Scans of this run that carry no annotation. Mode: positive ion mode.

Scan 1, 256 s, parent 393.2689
107.086;100
125.096;99
99.044;96
123.081;81
109.065;81
393.265;79
93.070;72
127.112;72
149.096;70
121.101;67
163.112;62
135.081;58
133.102;58
205.123;56
145.101;56
119.086;55
109.102;54
95.086;53
105.070;53
147.117;51
127.076;50
155.107;50

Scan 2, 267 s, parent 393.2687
393.264;100
99.044;100
125.096;93
107.086;89
127.112;82
123.081;79
163.112;76
205.123;74
83.049;73
109.065;69
135.081;68
133.101;67
149.096;63
95.086;63
145.102;62
121.101;61
93.070;60
119.086;59
147.117;57
109.101;54
375.255;53
189.128;49

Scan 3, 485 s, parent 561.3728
109.101;100
95.086;96
93.070;85
81.070;70
133.101;67
277.141;67
119.085;65
109.065;60
445.292;59
107.086;58
235.128;56
121.101;56
249.110;53
321.239;52
247.265;48
177.803;44
85.065;43
103.021;43

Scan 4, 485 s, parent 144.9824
121.966;100
103.956;13
144.982;10

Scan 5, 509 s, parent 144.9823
121.966;100
103.956;12
144.982;11

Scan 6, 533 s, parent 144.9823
121.966;100
103.956;12
144.982;10

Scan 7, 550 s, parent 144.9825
121.966;100
103.956;13
144.982;10

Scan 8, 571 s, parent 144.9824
121.966;100
103.956;12
144.982;10

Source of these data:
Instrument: Q Exactive
Run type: blank
Project: Homechem LCMS data
